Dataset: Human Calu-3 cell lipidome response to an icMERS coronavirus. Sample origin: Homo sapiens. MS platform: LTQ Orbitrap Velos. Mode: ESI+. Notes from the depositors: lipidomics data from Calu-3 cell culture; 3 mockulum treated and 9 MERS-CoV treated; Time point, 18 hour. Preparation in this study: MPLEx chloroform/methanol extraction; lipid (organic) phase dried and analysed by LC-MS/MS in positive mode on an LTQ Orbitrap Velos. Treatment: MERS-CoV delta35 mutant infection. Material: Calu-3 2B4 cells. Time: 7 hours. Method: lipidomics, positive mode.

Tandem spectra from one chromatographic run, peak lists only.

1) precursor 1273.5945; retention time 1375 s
m/z 581.243:100.0 637.304:26.2 525.178:25.9 393.087:5.5 337.021:4.3 469.114:3.1.

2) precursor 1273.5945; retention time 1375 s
m/z 637.355:100.0 581.316:41.3 525.256:15.0 637.974:3.7 469.184:3.1.

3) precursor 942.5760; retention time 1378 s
m/z 581.243:100.0 637.305:31.7 525.180:22.5 393.086:6.2.

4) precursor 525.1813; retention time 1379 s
m/z 525.181:100.0 469.118:79.5 239.047:30.4 337.025:16.4 470.122:15.2 413.056:12.6 141.070:6.3 227.047:5.7 393.088:5.3 283.110:4.6.

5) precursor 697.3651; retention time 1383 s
m/z 581.243:100.0 637.306:77.8 525.177:12.5 659.287:12.3 577.517:9.5 599.504:4.9 251.791:3.3 306.132:3.2 217.820:3.1 231.221:3.1.

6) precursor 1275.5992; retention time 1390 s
m/z 638.389:100.0 639.363:65.5 637.388:64.4 582.313:39.1 581.321:31.3 583.306:22.1 526.247:16.2 525.212:12.2 527.305:6.4 470.259:3.6.

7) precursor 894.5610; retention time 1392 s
m/z 582.246:100.0 583.248:92.6 639.312:82.7 638.309:69.2 581.242:37.6 637.305:17.7 256.263:16.5 526.183:12.0 257.267:11.8 659.285:8.0.

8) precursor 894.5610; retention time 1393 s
m/z 639.385:100.0 638.420:80.5 637.447:24.3 582.336:3.1.

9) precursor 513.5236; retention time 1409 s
m/z 257.267:100.0 256.263:50.1 258.270:49.0 280.337:6.1 308.134:5.7 94.081:5.5 198.138:5.5 132.113:5.1 135.128:4.7 90.085:4.7.

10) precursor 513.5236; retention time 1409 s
m/z 257.238:100.0 256.248:51.7 258.235:51.5 495.503:3.4.

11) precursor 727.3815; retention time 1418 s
m/z 669.331:100.0 727.381:39.9 613.270:35.3 599.812:11.7 628.533:11.2 659.276:8.5 184.074:8.0 185.920:7.3 394.964:6.8 334.983:6.2.

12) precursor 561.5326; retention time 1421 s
m/z 306.278:100.0 561.533:52.5 543.489:44.6 434.122:36.7 289.279:24.7 503.367:24.0 271.220:17.1 544.460:16.4 501.579:11.1 461.320:10.8.

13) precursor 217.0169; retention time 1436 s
m/z 157.078:100.0 199.146:68.8 155.104:63.5 173.135:56.6 175.090:27.4 161.184:20.2 133.140:17.5 147.135:10.8 158.035:9.7 176.085:9.1.

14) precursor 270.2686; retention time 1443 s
m/z 253.311:100.0 235.247:51.6 252.207:51.1 250.239:13.6 102.106:12.7 232.250:10.3 158.130:8.4 88.999:8.1 217.223:8.1 103.063:8.0.

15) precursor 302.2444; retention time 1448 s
m/z 284.323:100.0 285.269:46.5 267.185:9.7 232.249:8.1 272.274:6.0 242.219:5.9 173.146:5.3 283.284:5.2 175.089:4.5 275.204:4.4.

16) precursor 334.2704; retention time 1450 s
m/z 304.261:100.0 316.299:7.4 222.185:4.8.

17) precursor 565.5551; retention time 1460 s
m/z 283.241:100.0 284.227:52.5 282.233:51.4 266.199:3.4 248.197:3.0.

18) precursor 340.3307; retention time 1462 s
m/z 322.288:100.0 323.356:34.3 291.325:27.2 280.214:25.8 298.273:18.8 270.071:15.7 171.923:14.4 305.279:12.5 200.154:12.5 256.182:10.3.

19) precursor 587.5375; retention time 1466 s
m/z 306.256:100.0 446.282:45.0 282.338:42.5 569.429:40.6 447.135:25.1 289.341:15.6 570.325:11.0 370.181:10.5 527.312:8.8 271.285:7.7.

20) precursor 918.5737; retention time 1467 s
m/z 581.242:100.0 637.304:28.4 525.179:22.6 393.086:6.4.

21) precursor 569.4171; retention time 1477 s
m/z 288.244:100.0 569.410:30.0 428.497:18.4 551.453:15.2 552.469:7.7 285.358:6.6 429.352:6.5 509.373:6.4 287.343:5.3 533.419:4.0.

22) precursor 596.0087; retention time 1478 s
m/z 314.235:100.0 348.205:98.9 282.279:44.9 314.736:37.9 346.184:34.8 263.237:30.7 280.263:23.7 349.207:23.1 313.737:20.1 346.219:13.4.

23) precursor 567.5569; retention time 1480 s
m/z 284.259:100.0 285.281:76.7 283.272:76.4 286.263:26.3 282.268:22.9 267.318:5.8 495.503:4.4 268.287:4.1 507.387:3.3.

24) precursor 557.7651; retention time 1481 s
m/z 540.519:100.0 539.345:60.0 417.305:29.2 515.226:21.2 523.531:19.6 276.047:16.9 497.483:16.8 522.552:16.7 549.519:16.0 311.247:15.7.

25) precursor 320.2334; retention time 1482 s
m/z 281.819:100.0.

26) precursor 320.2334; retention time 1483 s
m/z 320.230:100.0 302.260:91.7 303.260:70.6 264.266:24.4 285.183:24.4 260.297:20.0 274.188:18.3 236.165:16.6 210.148:15.7 180.048:15.1.

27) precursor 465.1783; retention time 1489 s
m/z 292.299:100.0 199.180:63.5 182.153:51.4 310.311:49.5 183.158:44.9 447.395:38.5 200.185:34.4 446.301:33.6 447.299:22.0 333.278:20.0.

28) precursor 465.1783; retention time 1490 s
m/z 447.380:100.0 446.340:54.4 323.929:19.2 405.394:18.3 325.080:16.6 391.437:11.4 429.260:11.1 448.391:9.8 310.345:9.6 377.327:7.5.

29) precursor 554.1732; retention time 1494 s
m/z 536.399:100.0 537.471:71.5 535.474:16.3 369.430:16.2 371.141:13.6 449.332:13.2 413.279:11.7 519.293:9.1 283.210:8.4 493.424:5.4.

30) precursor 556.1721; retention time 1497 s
m/z 538.508:100.0 537.532:22.7 539.511:20.5 415.496:18.9 496.566:14.8 373.210:14.0 414.757:11.4 521.570:10.9 371.161:9.9 495.583:9.6.

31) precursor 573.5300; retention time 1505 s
m/z 304.206:100.0 433.912:81.8 556.448:72.5 555.426:70.1 513.366:29.5 292.249:18.6 514.386:8.2 538.457:7.9 499.373:6.6 427.371:6.4.

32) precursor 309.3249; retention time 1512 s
m/z 291.257:100.0 123.111:16.7 109.137:15.3 292.199:14.9 165.113:14.1 249.149:13.3 263.303:10.8 282.353:10.0 251.170:9.8 225.255:9.6.

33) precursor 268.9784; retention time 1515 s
m/z 251.239:100.0 233.203:57.7 252.233:24.3 234.213:12.2 163.131:5.0 149.088:4.2 184.184:3.7 170.133:3.5 137.097:3.4 95.027:3.4.

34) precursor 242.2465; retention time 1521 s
m/z 224.187:100.0 225.188:84.7 206.205:37.0 207.151:17.7 88.099:9.3 102.113:7.0 182.158:6.4 128.133:6.2 183.141:6.0 123.085:5.6.

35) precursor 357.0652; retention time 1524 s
m/z 357.067:100.0 287.007:52.1 268.996:32.1 286.010:26.4 285.009:19.4 267.999:17.0 266.999:13.1 341.035:3.2 320.227:2.3 270.975:2.3.

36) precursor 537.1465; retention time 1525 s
m/z 282.235:100.0 519.461:59.1 256.217:49.3 477.387:44.2 449.376:23.6 520.280:21.4 405.378:17.9 518.436:17.8 504.206:16.1 463.382:13.4.

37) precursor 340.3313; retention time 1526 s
m/z 322.319:100.0 323.306:30.0 312.318:20.1 325.108:19.9 298.224:8.5 284.243:7.8 186.054:7.7 280.290:7.5 265.238:7.4 266.314:6.7.

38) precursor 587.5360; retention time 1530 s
m/z 531.263:100.0 459.426:10.9 321.088:10.3 228.059:10.0 397.469:10.0 193.086:9.9 521.970:9.9 517.528:9.4 504.948:9.4 449.725:8.8.

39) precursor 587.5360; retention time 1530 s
m/z 531.413:100.0 569.627:73.4 446.308:42.9 306.297:28.0 532.383:25.9 570.483:19.1 527.285:18.0 282.304:14.6 452.958:10.5 529.421:10.2.

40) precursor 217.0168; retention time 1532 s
m/z 199.247:100.0 173.041:78.3 157.048:77.2 155.065:49.4 119.075:25.8 175.150:23.6 176.076:19.8 133.062:17.6 161.178:17.5 147.052:14.2.

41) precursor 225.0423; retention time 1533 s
m/z 207.166:100.0 208.960:84.1 208.132:23.3 189.177:14.7 206.224:12.3 182.098:11.3 211.005:10.6 179.122:10.4 123.052:8.3 109.105:7.0.

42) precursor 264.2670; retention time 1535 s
m/z 247.209:100.0 134.994:12.6 95.076:12.1 149.068:12.1 109.123:11.8 111.083:9.7 163.173:9.6 151.157:9.6 97.043:8.9 136.976:8.9.

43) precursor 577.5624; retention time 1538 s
m/z 296.259:100.0 559.424:37.1 560.440:15.5 517.420:14.8 436.498:12.9 435.714:7.6 503.461:6.8 442.304:6.5 568.886:5.6 265.259:5.2.

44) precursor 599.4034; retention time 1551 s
m/z 220.178:100.0 219.174:87.0 221.180:36.5 128.953:5.7.

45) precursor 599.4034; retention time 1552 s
m/z 220.121:100.0 219.105:74.5 221.123:36.1 582.391:21.9 581.713:9.6 580.936:5.9 526.364:4.2.

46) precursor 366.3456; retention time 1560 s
m/z 348.282:100.0 349.271:52.8 324.326:20.8 268.229:12.6 306.285:12.3 331.328:10.7 123.032:9.1 330.237:8.8 308.239:8.3 309.180:7.6.

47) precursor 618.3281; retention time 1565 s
m/z 618.328:100.0 336.185:45.0 314.243:17.1 128.954:12.8 327.226:9.4 337.191:7.2 542.451:4.8 372.421:4.8 104.107:4.6 474.297:4.6.

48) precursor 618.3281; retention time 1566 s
m/z 533.272:100.0 336.165:99.5 600.508:57.6 314.245:45.5 506.592:43.5 601.435:40.6 599.546:32.7 560.475:27.3 337.239:26.8 558.352:16.9.

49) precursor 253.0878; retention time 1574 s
m/z 235.173:100.0 195.046:54.6 210.999:46.9 193.041:33.7 236.169:27.0 59.057:21.5 196.181:17.8 217.123:15.9 218.188:13.4 122.928:9.2.

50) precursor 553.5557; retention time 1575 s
m/z 283.293:100.0 271.317:68.6 284.279:62.9 270.292:54.6 282.273:50.7 272.309:23.6 535.502:12.2 536.436:6.2 266.240:4.7 248.272:3.7.

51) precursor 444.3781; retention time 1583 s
m/z 176.915:100.0 427.262:76.1 426.338:61.9 311.305:60.6 384.292:20.4 325.289:19.8 365.332:13.4 429.080:10.7 370.325:9.4 408.381:8.0.

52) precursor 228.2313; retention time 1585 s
m/z 211.148:100.0 193.124:95.4 175.121:38.2 210.183:26.9 88.058:6.0 102.133:5.1 109.081:5.0 128.035:4.8 97.133:3.5 192.245:3.2.

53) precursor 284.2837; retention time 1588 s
m/z 266.255:100.0 248.217:58.4 267.217:14.1 249.194:8.9.

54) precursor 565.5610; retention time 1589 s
m/z 296.283:100.0 283.241:51.5 270.240:41.0 282.244:36.7 284.249:25.7 547.468:7.3 548.523:7.0 505.246:5.7 279.234:3.4.

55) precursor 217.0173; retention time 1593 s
m/z 157.048:100.0 199.087:57.7 155.053:40.8 173.104:40.1 175.198:35.4 175.969:22.7 111.024:20.3 135.040:12.2 157.967:12.1 115.045:11.7.

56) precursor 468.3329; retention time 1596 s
m/z 296.322:100.0 294.315:57.0 295.318:46.5 314.332:39.8 450.324:16.4 312.326:15.4 394.297:14.2 468.336:14.0 313.329:13.8 164.920:6.6.

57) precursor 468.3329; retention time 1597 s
m/z 449.369:100.0 450.345:99.5 313.317:28.1 314.338:14.1 312.305:8.8 425.327:8.4 448.520:6.9 295.317:3.0.

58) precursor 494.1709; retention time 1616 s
m/z 321.334:100.0 339.345:41.9 320.330:19.6 322.339:17.3 475.334:14.6 128.954:14.3 476.339:12.2 338.342:11.5 164.921:9.9 419.310:9.7.

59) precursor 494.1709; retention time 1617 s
m/z 475.448:100.0 476.463:76.0 339.399:23.0 340.408:11.1 477.520:8.6 421.437:6.5 434.452:5.5 459.423:5.0 436.428:4.7 409.304:4.0.

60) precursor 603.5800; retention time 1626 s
m/z 308.292:100.0 296.261:41.2 291.253:18.2 603.580:12.6 545.471:7.9 585.630:6.6 273.275:6.0 543.462:4.1 586.535:3.5.

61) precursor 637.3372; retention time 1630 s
m/z 353.188:100.0 581.293:66.2 581.222:42.3 393.086:20.9 525.168:20.8 525.231:15.8 165.031:14.0 297.125:11.8 241.062:7.3 337.024:6.8.

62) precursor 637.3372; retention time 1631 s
m/z 581.326:100.0 353.183:10.3 525.251:5.8.

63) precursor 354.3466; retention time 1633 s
m/z 336.402:100.0 103.007:96.8 337.328:55.1 267.010:50.4 175.083:41.0 319.330:23.9 291.364:11.7 285.129:9.6 294.302:8.3 299.199:4.3.

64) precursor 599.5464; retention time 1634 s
m/z 581.434:100.0 582.472:67.7 591.045:48.0 514.704:43.1 541.309:27.6 540.473:19.9 555.250:19.7 405.370:18.7 539.384:18.0 563.483:14.7.

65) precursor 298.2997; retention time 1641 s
m/z 281.244:100.0 263.255:53.6 280.261:30.7 262.245:16.7 261.271:5.1 228.181:3.4 213.166:3.1.

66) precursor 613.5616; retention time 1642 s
m/z 596.561:100.0 502.495:25.2 595.531:18.4 528.320:12.2 553.455:11.0 571.491:7.9 570.454:7.8 318.341:7.4 569.222:7.3 357.066:7.0.

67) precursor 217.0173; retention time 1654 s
m/z 157.013:100.0 199.165:78.6 173.130:60.4 155.060:59.5 175.914:19.1 175.180:18.7 158.028:15.0 147.128:13.8 111.042:11.7 189.229:10.6.

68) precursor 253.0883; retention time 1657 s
m/z 235.097:100.0 194.959:57.5 211.044:38.0 193.030:35.1 236.112:25.3 58.994:23.7 196.161:17.5 138.146:13.8 169.003:12.6 217.195:11.0.

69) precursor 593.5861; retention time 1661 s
m/z 298.248:100.0 297.245:58.1 296.223:54.2 585.139:52.7 510.384:26.7 575.536:15.0 576.481:9.8 458.769:7.7 535.515:4.0 377.977:3.0.

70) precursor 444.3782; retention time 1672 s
m/z 426.522:100.0 300.365:63.9 427.361:23.8 311.369:13.4 386.443:13.1 429.234:11.8 388.409:9.9 384.398:8.5 341.138:7.2 408.448:7.0.

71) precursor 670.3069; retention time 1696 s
m/z 653.374:100.0 614.389:15.2 652.733:10.2 612.579:5.3 613.525:3.6 654.014:3.5 298.257:3.0.

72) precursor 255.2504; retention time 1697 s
m/z 238.236:100.0 237.243:58.8 220.242:57.1 219.243:31.7 149.147:4.1 128.072:4.1 114.077:3.6 150.131:3.3 142.089:3.3 195.187:3.2.

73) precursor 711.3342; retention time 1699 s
m/z 653.309:100.0 369.179:19.3 693.465:15.7 651.519:11.5 694.513:8.5 655.329:6.9 613.654:5.8 629.371:5.6 667.370:5.2 591.610:5.1.

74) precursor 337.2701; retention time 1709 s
m/z 319.360:100.0 307.358:48.6 301.339:29.1 283.244:28.2 281.289:18.1 123.047:10.1 277.144:8.9 279.001:7.6 111.084:7.1 109.114:7.0.

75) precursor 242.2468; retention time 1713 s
m/z 225.143:100.0 224.187:36.6 182.111:16.3 207.219:12.4 200.144:12.4 88.020:11.7 102.071:10.1 84.970:5.7 109.066:5.5 214.101:5.2.

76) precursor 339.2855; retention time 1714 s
m/z 321.266:100.0 339.283:50.7 303.291:40.2 123.027:13.5 279.292:11.5 311.328:8.6 81.053:7.2 94.980:7.1 283.244:7.0 227.173:6.9.

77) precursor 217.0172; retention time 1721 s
m/z 156.983:100.0 173.049:56.2 199.057:45.6 155.052:43.5 157.956:21.9 175.057:20.0 175.924:16.9 189.121:14.3 159.046:6.5 198.195:6.4.

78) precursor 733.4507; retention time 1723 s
m/z 716.501:100.0 715.616:87.4 698.326:45.4 648.506:34.4 675.362:27.7 651.586:19.2 660.599:18.8 647.390:17.0 681.469:16.0 635.588:14.4.

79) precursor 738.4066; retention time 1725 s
m/z 548.349:100.0 549.322:22.8 213.044:7.5 720.621:5.1 530.306:3.6 532.386:3.2.

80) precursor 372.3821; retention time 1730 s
m/z 296.301:100.0 300.296:52.1 354.348:36.7 336.341:19.4 355.229:11.2 297.286:7.3 330.071:4.6 283.314:4.5 101.984:4.2 282.284:4.0.

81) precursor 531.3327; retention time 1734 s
m/z 513.508:100.0 514.483:47.7 473.344:36.2 471.387:33.2 487.331:23.9 503.305:21.8 217.051:21.7 449.180:18.8 512.683:17.9 496.498:17.6.

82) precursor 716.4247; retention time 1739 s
m/z 410.213:100.0 207.064:47.2 548.116:33.7 660.312:26.6 604.498:14.5 191.077:14.1 698.620:11.0 699.579:9.3 285.146:7.5 508.305:6.3.

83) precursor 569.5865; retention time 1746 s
m/z 285.298:100.0 284.294:53.4 286.301:45.7 128.954:12.8 164.920:10.5 331.129:3.9 387.920:3.4 180.925:3.4 145.937:3.3 298.886:3.1.

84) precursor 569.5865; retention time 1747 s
m/z 285.291:100.0 286.270:55.6 284.303:52.2.

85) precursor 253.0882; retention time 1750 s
m/z 235.169:100.0 194.952:58.3 210.924:42.0 192.889:32.0 236.101:27.9 59.068:27.0 196.083:20.0 217.174:15.3 138.088:9.7 218.174:8.8.

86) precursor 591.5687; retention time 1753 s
m/z 307.291:100.0 308.274:74.8 306.304:57.0 573.613:24.2 574.571:19.0 531.385:8.9 510.286:8.4 533.521:7.3 284.347:5.9 506.235:3.9.

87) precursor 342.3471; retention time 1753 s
m/z 324.326:100.0 282.315:63.8 300.326:6.1 326.983:3.0.

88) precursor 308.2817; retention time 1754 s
m/z 293.268:100.0 120.876:93.0 236.734:86.3 96.017:75.7.

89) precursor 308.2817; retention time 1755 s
m/z 291.287:100.0 273.274:42.9 290.236:21.7 266.179:4.3 121.050:4.2 267.179:3.5 221.194:3.4 196.172:3.1.

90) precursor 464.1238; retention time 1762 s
m/z 446.548:100.0 306.281:64.8 447.386:50.1 404.391:38.4 181.010:19.6 428.497:13.4 379.318:13.2 453.538:9.8 293.350:8.4 347.401:8.3.

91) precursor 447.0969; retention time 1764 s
m/z 429.332:100.0 289.076:52.3 431.217:37.8 141.130:37.0 430.469:28.1 428.479:25.9 406.345:24.9 307.198:24.1 389.238:21.8 411.440:19.3.

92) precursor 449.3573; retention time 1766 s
m/z 431.414:100.0 389.368:18.3 432.463:12.3 391.461:9.8 393.239:9.7 408.249:8.9 413.506:8.8 403.482:4.6 321.325:4.5 365.218:4.5.

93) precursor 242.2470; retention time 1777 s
m/z 225.195:100.0 224.182:72.2 182.143:36.1 88.081:19.5 207.126:18.7 102.033:15.3 128.042:13.6 184.081:12.3 200.123:11.5 201.074:11.4.

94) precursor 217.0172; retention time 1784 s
m/z 157.073:100.0 199.102:76.9 173.045:61.2 155.085:39.3 175.975:33.3 175.117:13.3 147.194:9.7 133.023:8.8 158.003:7.8 149.174:6.7.

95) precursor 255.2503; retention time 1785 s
m/z 238.174:100.0 220.176:64.0 237.179:56.2 219.169:29.2 114.009:4.4 195.136:4.2 156.065:4.0 170.118:4.0 149.064:3.6 142.083:3.5.

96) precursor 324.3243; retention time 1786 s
m/z 306.253:100.0 307.243:77.5 268.280:52.8 265.199:37.4 212.207:35.5 247.312:32.5 142.131:22.2 264.158:21.9 170.159:20.4 240.231:18.3.

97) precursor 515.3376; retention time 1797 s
m/z 459.265:100.0 441.254:34.6 403.203:24.2 128.953:6.3 385.189:4.4 497.315:3.5 395.353:3.2 347.136:3.2.

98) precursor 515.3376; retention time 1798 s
m/z 459.267:100.0 497.476:41.3 441.272:21.3 498.439:7.8 457.384:5.8 430.123:5.5 395.382:5.2 496.502:4.2 321.169:3.7 455.280:3.7.

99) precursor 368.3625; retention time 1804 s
m/z 340.355:100.0 350.354:48.0 351.352:9.7 327.173:7.5 332.378:6.3 324.375:4.8 308.232:4.8 309.242:4.7 333.397:4.3.

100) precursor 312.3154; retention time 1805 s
m/z 294.276:100.0 295.265:59.3 276.254:59.1 277.275:30.1 275.257:4.7 213.159:4.0 227.160:4.0 241.208:3.6 255.217:3.2 150.072:3.0.

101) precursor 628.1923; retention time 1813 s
m/z 371.104:100.0 445.127:38.8 223.030:34.9 355.064:28.9 593.083:27.2 206.947:7.3 611.359:6.3 610.547:5.6 297.116:3.7 609.560:3.6.

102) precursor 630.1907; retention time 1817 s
m/z 373.072:100.0 371.086:71.0 595.160:51.5 447.106:49.8 222.947:38.6 372.134:33.4 357.099:30.1 224.957:24.1 355.115:18.7 445.093:18.7.

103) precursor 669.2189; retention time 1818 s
m/z 584.300:100.0 571.667:75.4 624.819:73.7 634.391:70.5 652.302:65.1 651.556:64.9 611.522:62.6 539.535:49.6 410.064:45.6 613.490:42.8.

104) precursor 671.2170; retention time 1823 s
m/z 653.231:100.0 653.964:34.8 587.044:30.8 654.654:29.3 611.417:25.7 573.596:25.0 613.414:23.9 369.140:22.9 635.462:21.5 626.833:18.5.

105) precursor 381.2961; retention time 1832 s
m/z 363.331:100.0 123.056:12.4 335.351:8.2 321.152:7.6 193.190:5.2 137.090:4.9 325.293:4.7 95.096:4.7 353.402:4.3 293.174:4.0.

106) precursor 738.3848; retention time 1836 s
m/z 695.388:100.0 548.302:64.9 694.743:9.8 720.709:8.1 653.003:7.1 679.972:6.2 719.934:5.2 329.254:5.0 721.568:5.0 681.575:4.5.

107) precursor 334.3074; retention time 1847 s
m/z 317.285:100.0 334.306:45.2 299.296:31.7 316.309:20.8 219.145:11.9 275.249:9.7 260.269:7.7 276.173:7.3 250.299:6.9 288.118:6.6.

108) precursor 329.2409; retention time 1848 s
m/z 252.977:100.0 311.305:89.8 298.302:80.7 251.034:50.5 312.383:23.2 255.196:21.8 269.229:18.5 197.070:17.2 176.914:16.1 209.153:15.0.

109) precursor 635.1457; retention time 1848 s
m/z 635.148:100.0 329.242:82.0.

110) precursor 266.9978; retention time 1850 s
m/z 248.254:100.0 249.204:50.8 97.045:10.8 123.132:10.1 231.193:9.9 151.134:9.3 169.133:8.8 137.108:8.0 209.167:7.5 109.070:6.5.

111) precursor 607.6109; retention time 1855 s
m/z 298.315:100.0 310.287:92.6 323.241:64.2 607.620:13.7 589.552:10.2 549.516:6.0 551.424:4.0 293.363:3.9 413.345:3.7 310.901:3.7.

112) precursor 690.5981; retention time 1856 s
m/z 673.547:100.0 672.507:94.7 630.632:58.5 631.526:38.2 655.577:37.7 381.322:36.9 628.580:25.0 632.526:24.0 603.668:23.4 575.537:22.0.

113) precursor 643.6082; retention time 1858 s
m/z 625.465:100.0 626.419:52.8 583.458:46.3 531.310:19.4 599.330:18.4 597.446:17.0 627.048:14.3 358.989:14.3 585.436:13.8 545.351:12.2.

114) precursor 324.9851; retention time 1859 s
m/z 324.986:100.0 97.101:1.9 307.299:1.9 289.290:1.7 95.085:1.7 111.117:1.3 109.101:1.3 170.154:0.9 135.118:0.9 265.989:0.9.

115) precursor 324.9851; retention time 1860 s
m/z 307.298:100.0 306.297:14.9 308.333:11.0 269.234:10.2 265.233:10.0 267.236:8.0 240.243:6.8 184.190:6.7 226.216:6.5 198.218:5.6.

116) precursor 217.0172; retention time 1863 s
m/z 157.052:100.0 155.038:51.8 199.128:49.9 173.042:47.4 175.014:23.3 175.932:21.9 111.076:11.1 147.086:9.7 114.145:9.7 158.050:8.3.

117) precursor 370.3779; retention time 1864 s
m/z 195.036:100.0 340.357:35.7 116.968:26.7 268.950:7.8 324.326:7.7 310.997:4.2 322.345:3.8.

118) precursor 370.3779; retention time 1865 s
m/z 340.375:100.0 329.018:57.0 355.076:43.9 352.347:36.2 353.155:26.4 195.072:21.3 295.051:11.2 310.325:11.1 298.219:8.9 322.365:8.5.
